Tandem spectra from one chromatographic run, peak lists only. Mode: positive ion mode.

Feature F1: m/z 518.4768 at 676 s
m/z;Relative
518.473;100
516.452;31
105.071;9
503.398;8
516.510;7
284.203;6
515.389;5
359.273;5
260.245;5
474.378;5
106.072;5
504.377;5
503.295;4
416.424;3
500.370;3
515.359;3
475.312;3

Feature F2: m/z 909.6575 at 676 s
m/z;Relative
909.648;100
477.319;21
560.408;10
907.599;8
906.638;8
198.142;7
108.906;7
475.936;7
479.327;7
380.235;7
674.567;7
905.687;6
478.311;5
338.286;4

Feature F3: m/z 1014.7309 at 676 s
m/z;Relative
560.393;100
561.397;43
477.318;25
558.378;23
563.355;20
559.379;10
478.320;8
562.400;7
500.369;4
479.333;4
564.362;4
565.370;3
501.375;2
197.082;2
254.142;2
503.328;2
446.249;2
498.346;2
389.254;1
365.187;1
448.272;1
557.477;1
305.176;1
1011.607;1
388.245;1
236.124;1
257.106;1
449.113;1
514.507;1
171.059;1
611.407;1
404.988;1
538.570;1
258.145;1
153.096;1
198.084;1

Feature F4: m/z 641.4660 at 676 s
m/z;Relative
234.148;100
340.175;90
280.155;83
262.143;81
477.319;75
638.516;74
298.165;63
639.531;59
639.432;54
586.406;50
244.133;49
478.321;47
474.278;46
639.478;44
452.301;42
190.159;41
599.431;39
289.207;38
288.268;35
216.141;35
361.221;34
205.084;32
218.159;30
638.622;29
281.152;26
237.174;26
365.193;26
210.077;25
278.133;25
296.158;25
143.085;25
580.430;25
168.128;25
362.160;25
472.261;25
172.064;24

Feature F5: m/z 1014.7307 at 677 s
m/z;Relative
560.393;100
561.396;35
558.376;17
477.319;14
563.358;10
559.380;9
562.398;8
478.323;7
500.366;5
236.128;3
254.144;3
448.268;3
564.357;3
501.375;2
565.369;2
171.067;2
498.358;2
560.149;1
310.206;1
234.110;1
388.246;1
563.445;1
365.195;1
499.357;1
560.270;1
305.177;1
235.118;1
252.119;1
479.331;1
557.349;1
255.145;1

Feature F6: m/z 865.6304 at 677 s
m/z;Relative
865.618;100
477.317;60
478.319;15
863.573;15
411.342;9
412.409;9
862.674;9
861.662;7
642.922;6
303.198;6
395.349;6
861.611;6
490.238;5
843.023;5
366.202;5
634.934;5
863.672;5
407.328;5
365.192;5
413.418;5
479.324;5
862.592;5
406.332;5
217.209;4
623.394;4
395.311;4
305.145;4
153.053;4
414.381;4
184.070;4
171.061;4
394.395;4
410.274;4
474.353;4
591.319;4
844.478;4

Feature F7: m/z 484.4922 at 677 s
m/z;Relative
484.487;100
414.406;27
482.470;20
482.261;8
416.415;7
481.465;7
111.120;6
415.412;5
433.443;5
370.277;5
482.366;5
201.155;5
464.403;4
437.373;4
482.334;4
449.401;4
417.423;4
465.415;4

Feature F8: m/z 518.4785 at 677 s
m/z;Relative
518.473;100
516.455;16
515.432;9
501.370;7
294.316;6
414.415;6
109.100;5
120.090;5
219.029;5
105.070;5
195.119;4
516.808;4
171.066;4
515.364;4
417.424;4

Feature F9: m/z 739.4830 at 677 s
m/z;Relative
739.476;100
737.593;19
253.074;15
736.499;14
163.074;13
736.591;12
225.164;11
383.204;11
737.399;9
477.315;9
387.220;8
384.212;8
441.341;8
295.180;7
362.155;7
184.076;7
111.122;7
209.078;7
307.199;7
339.029;7
737.510;7
374.198;6
735.490;6
201.120;6
696.479;6
164.076;6
235.088;6
465.260;6
695.479;6
181.048;6
279.157;5
181.087;5
736.440;5
145.097;5
478.314;5
344.150;5

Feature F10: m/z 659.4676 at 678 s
m/z;Relative
659.462;100
269.151;19
417.274;16
547.331;13
599.437;12
334.125;11
333.144;11
306.203;10
657.553;9
487.327;9
122.095;8
353.208;8
305.154;8
529.323;8
548.344;7
336.270;7
477.323;7
223.145;7
657.395;7
381.270;7
577.454;7
656.551;7
443.324;6
419.325;6
335.262;6
417.195;5
273.082;5
375.178;5
123.093;5
601.447;5
252.131;5
445.266;5
251.144;5
446.252;5
580.408;5
357.254;5

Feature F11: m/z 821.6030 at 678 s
m/z;Relative
821.597;100
819.546;12
818.491;5
818.646;4
819.630;3
477.319;3
369.178;2
817.659;2
461.239;2
462.363;2
488.303;2
819.696;2
126.058;2
184.070;2
590.389;2
659.458;2
638.434;2
793.535;2
159.118;2
559.345;2
592.379;2
477.289;1
315.185;1
808.639;1
219.177;1
297.173;1
367.219;1
391.263;1
741.337;1
476.289;1
820.032;1

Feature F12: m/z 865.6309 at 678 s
m/z;Relative
865.622;100
477.318;26
478.320;14
863.580;11
862.595;9
474.356;7
171.058;4
153.056;4
218.061;4
479.327;4
862.661;4
606.891;4
365.185;4
438.242;3
548.213;3
861.667;3
280.100;3
375.203;3
394.409;2
184.073;2
802.491;2

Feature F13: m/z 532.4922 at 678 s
m/z;Relative
532.488;100
530.472;36
105.071;20
179.072;11
234.114;9
428.428;7
529.427;7
529.459;6
109.101;6
530.409;6
406.351;6
180.072;5
273.172;5
529.352;5
135.121;4
109.064;4
79.969;4
270.970;4
529.870;4
277.245;4
530.373;4
190.156;3
203.178;3
259.153;3
516.443;3
188.107;3
487.371;3
254.198;3
515.403;3
426.395;3
516.390;3
404.235;3
219.175;3
252.120;3
263.179;3
275.171;3

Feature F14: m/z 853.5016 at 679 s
m/z;Relative
853.493;100
567.313;18
850.616;11
568.320;11
851.621;11
751.430;10
477.327;8
478.319;7
688.582;7
399.209;7
398.179;7
526.524;6
656.326;6
850.486;6
560.379;6
689.582;6
151.053;6
344.179;6
851.570;6
509.517;6
135.093;6
121.067;5
317.088;5
596.338;5
256.967;5
508.514;5
163.072;5
288.197;5
298.181;5
564.330;5
595.360;5
474.352;4
281.139;4
296.209;4
139.076;4
345.260;4

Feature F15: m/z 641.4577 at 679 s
m/z;Relative
641.452;100
477.318;45
365.191;26
638.489;22
280.157;19
639.467;19
269.148;17
578.463;17
638.553;16
478.320;16
340.175;15
424.286;12
228.134;12
423.281;12
335.195;12
254.136;11
584.388;11
388.254;10
283.118;10
311.157;10
417.292;10
452.305;10
599.428;10
637.501;10
278.138;9
442.313;9
414.248;9
577.472;9
228.161;9
251.142;9
242.115;9
382.285;9
474.278;9
639.558;8
392.280;8
260.128;8

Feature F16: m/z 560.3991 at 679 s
m/z;Relative
560.393;100
388.247;18
236.129;16
558.379;16
500.371;12
448.266;11
190.123;11
558.502;9
216.099;7
218.118;6
163.112;5
254.138;5
501.376;5
449.269;5
558.448;4
389.250;4
208.134;4
305.172;4
336.142;4
237.131;4
162.128;3
557.468;3
557.433;3
252.120;3
234.113;3
335.204;2
180.142;2
276.118;2
303.155;2
181.120;2
279.086;2
197.082;2
337.147;2
226.145;2
557.525;2
209.115;2

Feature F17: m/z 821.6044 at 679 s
m/z;Relative
821.597;100
819.540;12
184.070;4
818.630;3
435.404;2
817.613;2
239.969;2
817.489;2
413.273;2
543.298;2
259.168;2
526.815;2
401.266;2
478.324;2
761.525;2
819.668;2
819.742;2
574.361;1
613.430;1
673.735;1
593.434;1
388.181;1
315.180;1
808.611;1
650.397;1
758.494;1

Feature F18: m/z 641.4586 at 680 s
m/z;Relative
641.451;100
477.320;75
478.316;38
280.157;17
469.300;15
189.126;15
216.137;14
479.325;14
584.385;14
442.299;14
298.162;14
424.291;14
578.460;14
171.066;13
293.176;13
532.295;13
577.467;12
269.149;12
205.166;12
214.124;12
311.158;12
223.138;11
638.487;11
317.188;11
382.273;11
423.287;10
147.119;10
232.139;10
235.151;10
270.151;10
417.287;10
639.543;10
639.611;10
251.137;9
278.136;9
410.288;9

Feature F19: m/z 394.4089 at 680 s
m/z;Relative
149.023;100
150.027;40
167.033;17
392.280;7
151.030;6
394.406;6
168.036;6
391.297;5
121.031;3
122.035;3
351.158;3
319.384;3
133.103;3
280.162;2
378.377;2
169.044;2
279.161;2

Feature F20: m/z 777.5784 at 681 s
m/z;Relative
777.570;100
413.267;6
775.517;5
393.295;3
391.282;3
311.257;3
773.620;3
414.269;2
312.264;2
301.135;1
392.280;1
192.125;1
105.070;1
149.094;1
775.610;1
758.567;1
133.096;1
117.090;1
505.332;1
757.515;1
389.303;1
305.186;1
463.160;1
613.488;1
596.485;1
564.377;1
214.170;1
614.496;1
499.391;1
360.254;1
774.553;1
504.810;1
773.510;1
267.209;1
620.285;1
774.604;1

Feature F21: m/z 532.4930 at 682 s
m/z;Relative
532.486;100
530.471;34
105.068;16
235.978;8
292.175;7
428.421;7
530.382;7
106.073;6
362.204;6
103.050;6
190.159;6
366.113;5
307.963;5
205.970;5
123.112;5
291.169;4
439.830;4
482.444;4
495.292;4
203.142;4
529.759;4
513.374;4
217.172;3
309.177;3
263.171;3
206.122;3
189.159;3
308.964;3
217.964;3
458.363;3
462.415;3
529.836;3
361.198;3
474.505;3
511.378;3
487.384;3

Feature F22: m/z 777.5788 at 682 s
m/z;Relative
777.570;100
413.267;9
391.282;9
775.515;3
311.257;3
414.276;2
393.291;2
392.282;1
301.143;1
773.618;1
775.636;1
775.599;1
774.619;1
189.025;1
279.153;1
109.108;1
757.591;1
267.208;1
377.266;1
776.045;1
244.166;1
184.073;1
773.702;1

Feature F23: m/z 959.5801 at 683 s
m/z;Relative
959.568;100
657.342;12
658.356;5
311.255;5
797.515;3
705.347;3
457.319;3
310.244;3
706.354;3
495.293;3
569.379;3
614.476;3
474.330;3
413.268;2
327.290;2
269.156;2
368.239;2
571.516;2
955.667;2
571.405;2
957.547;2
149.026;2
530.465;2
572.379;2
957.625;2
572.506;2
615.488;2
659.354;2
572.448;2
313.259;2
883.558;2
145.099;1
566.399;1

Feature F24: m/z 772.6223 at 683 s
m/z;Relative
772.617;100
311.257;27
133.085;9
755.585;8
177.114;7
184.073;7
769.512;7
201.163;7
769.581;7
770.627;7
613.485;7
149.022;6
136.118;6
391.284;5
770.516;5
127.038;5
768.486;5
521.304;5
159.120;5
267.210;5
712.495;5
282.041;5
111.115;4
359.256;4
417.254;4
285.220;4
753.481;4
756.587;4
237.221;4
163.153;4
117.090;4
757.524;4
713.482;4
111.082;4
145.107;4
341.344;4

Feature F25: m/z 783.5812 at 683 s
m/z;Relative
413.267;100
391.282;75
393.297;43
414.270;28
392.284;20
184.072;15
394.299;10
779.577;10
301.142;7
780.576;5
415.276;4
302.146;3
279.155;2
189.014;2
185.078;2
780.494;2
781.566;2
171.004;2
395.302;1
153.126;1
351.104;1
604.522;1
484.854;1
593.361;1
280.171;1
289.183;1
700.530;1
348.249;1
422.261;1
233.087;1
351.281;1
413.120;1
587.408;1
426.325;1
513.809;1
157.125;1

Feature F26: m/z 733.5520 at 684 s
m/z;Relative
733.544;100
731.490;5
413.272;1
730.589;1
729.589;1
253.070;1
301.147;1
133.088;1
731.580;1
137.095;1
712.561;1

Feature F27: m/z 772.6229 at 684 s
m/z;Relative
772.616;100
311.258;25
613.479;16
755.591;13
133.087;12
312.261;9
473.310;7
756.578;6
186.122;6
770.635;6
184.076;6
177.113;5
285.222;5
770.481;5
127.151;5
752.564;5
411.242;5
768.487;5
595.460;5
769.481;5
294.155;4
600.336;4
385.207;4
414.268;4
383.168;4
769.501;4
160.064;4
614.485;4
769.575;4
369.748;4
384.864;4
739.508;4
291.212;4
757.579;4
757.511;4
768.552;4

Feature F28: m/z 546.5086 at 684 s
m/z;Relative
546.502;100
544.489;78
442.443;5
105.070;4
511.399;3
543.374;3
106.073;3
364.288;3
333.286;2
187.146;2
528.386;2
543.472;2
544.402;2
390.316;2
530.417;2
440.433;2
526.454;2
467.409;2
354.130;2
349.289;2
221.139;2
291.189;1
501.358;1
175.148;1
544.636;1
157.077;1
391.320;1
288.264;1
433.280;1
219.172;1
413.267;1
528.467;1
334.269;1
531.364;1
266.132;1
529.402;1

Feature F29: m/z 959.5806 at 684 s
m/z;Relative
959.570;100
657.346;16
705.336;10
658.344;7
572.391;5
706.344;4
311.255;3
569.400;3
312.260;3
159.116;3
565.370;3
571.407;3
957.631;3
573.391;3
608.266;3
131.083;2
955.609;2
151.148;2
402.039;2
380.177;2
797.514;2
284.286;2
507.382;2
820.139;2
957.528;2
135.112;2
259.170;2
201.164;2
274.162;2
445.311;2
956.613;2
512.364;2
570.398;2
957.696;2
237.224;2
944.468;2

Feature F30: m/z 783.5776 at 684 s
m/z;Relative
391.282;100
413.266;96
414.269;36
392.286;28
301.140;14
393.293;8
779.573;6
415.273;4
184.073;4
279.155;3
189.016;2
780.579;2
302.146;2
394.297;2
781.573;1
431.275;1
416.275;1
171.002;1

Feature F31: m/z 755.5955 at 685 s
m/z;Relative
391.282;100
755.588;24
392.288;20
184.074;8
279.158;6
309.192;6
265.159;6
752.662;5
177.113;5
752.508;4
298.318;4
133.086;4
385.368;4
341.346;3
175.093;3
213.167;3
503.313;3
751.529;3
751.492;3
221.135;3
524.270;3
98.103;3
355.284;3
580.382;3
149.928;3
342.353;3
393.289;3
752.565;3
753.535;3
753.665;3
535.325;2
301.217;2
355.239;2
491.798;2
563.455;2
668.484;2

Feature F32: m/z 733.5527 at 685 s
m/z;Relative
733.544;100
731.490;2
729.593;1
181.054;1
731.595;1
253.068;1
730.601;1

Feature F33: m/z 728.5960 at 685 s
m/z;Relative
728.588;100
711.558;18
133.087;10
712.560;9
388.244;9
361.208;8
311.296;5
227.144;5
343.203;5
388.187;4
431.201;4
477.317;4
713.554;4
177.109;4
725.517;4
672.455;4
671.466;4
726.526;4
724.498;3
171.108;3
725.630;3
710.513;3
127.153;3
418.249;3
579.486;3
290.208;3
359.269;3
312.302;3
194.124;3
726.587;3
313.274;2
726.965;2
315.202;2

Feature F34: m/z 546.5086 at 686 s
m/z;Relative
546.503;100
544.488;45
266.140;6
105.069;5
442.439;3
440.425;3
202.123;3
103.054;3
543.484;3
248.132;2
544.387;2
278.137;2
511.395;2
529.404;2
543.390;1
261.279;1
105.991;1
165.092;1
249.171;1
274.253;1
135.110;1
137.136;1
145.100;1
225.147;1
230.113;1
543.549;1
529.367;1
418.342;1
119.084;1
531.428;1
378.260;1
106.070;1
392.336;1
441.422;1
284.135;1

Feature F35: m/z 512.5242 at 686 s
m/z;Relative
512.520;100
510.503;83
442.445;7
440.427;5
510.402;4
413.264;4
443.445;3
105.070;3
509.489;2
190.159;2
510.220;2
441.428;2
509.256;2
124.113;2
213.993;2
480.264;2
123.091;2
243.059;2
321.787;2
459.468;2
468.291;1
124.083;1
436.314;1
302.296;1
204.175;1
188.153;1
288.268;1
498.450;1
445.454;1
149.022;1
493.437;1
358.362;1

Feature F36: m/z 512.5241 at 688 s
m/z;Relative
512.518;100
510.504;47
442.439;13
441.435;3
440.427;3
510.421;2
509.256;2
122.097;2
509.402;2
509.493;2
413.265;1
443.447;1
209.114;1
414.267;1
444.457;1
175.166;1
195.990;1
363.754;1
358.343;1
471.098;1
125.104;1
248.232;1
491.372;1
510.222;1
354.114;1
218.186;1
439.419;1

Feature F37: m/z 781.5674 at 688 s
m/z;Relative
413.266;100
391.283;57
301.141;26
414.270;24
189.016;24
392.286;19
415.274;8
777.572;4
778.578;4
393.297;4
779.579;4
184.074;3
171.005;3
416.271;2
190.018;2
146.119;2
393.344;2
779.548;2
373.120;2
431.264;2
302.141;2
281.053;1
778.497;1
779.692;1
391.349;1
326.151;1
432.383;1
304.110;1
392.351;1
600.535;1
351.114;1
367.107;1
189.165;1
269.149;1
554.297;1
244.165;1

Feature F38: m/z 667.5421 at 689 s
m/z;Relative
667.538;100
665.433;29
341.338;25
342.352;19
133.085;19
177.114;18
221.138;13
265.161;13
664.091;13
623.502;13
664.426;12
415.248;11
665.581;11
309.191;10
517.438;10
338.283;10
664.494;10
345.206;9
532.331;9
416.248;9
244.230;9
534.341;9
665.519;9
62.033;8
157.128;8
311.302;8
128.148;8
183.210;8
664.557;8
145.102;8
254.299;8
579.480;8
123.112;8
292.157;8
275.188;8
98.103;7

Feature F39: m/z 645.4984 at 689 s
m/z;Relative
645.492;100
643.439;4
642.451;1
478.323;1
643.514;1
642.562;1
281.141;1
235.131;1
643.565;1
100.073;1

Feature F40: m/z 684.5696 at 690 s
m/z;Relative
684.562;100
667.532;23
133.085;9
668.539;8
177.113;6
682.428;4
681.623;4
681.565;4
478.314;3
117.093;3
385.362;3
669.543;3
477.319;3
415.250;3
682.507;3
670.544;2
567.518;2
682.588;2
311.297;2
84.029;2
467.276;2
437.297;2
535.462;2
308.296;2
230.145;2
181.045;2
378.333;2
467.973;2
127.147;2
239.153;2
241.951;2
418.738;2
680.551;2
291.164;2
495.467;2
175.095;2

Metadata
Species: Cyanobacteria
Instrument: maXis
Preparation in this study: Crude extracts of field-collected cyanobacteria analysed by LC-MS/MS on a Bruker maXis instrument.
Material: field-collected marine cyanobacteria crude extract
Method: maXis LC-MS/MS
Title: Marine Cyanobacteria of Panamanian and Red Sea Origin
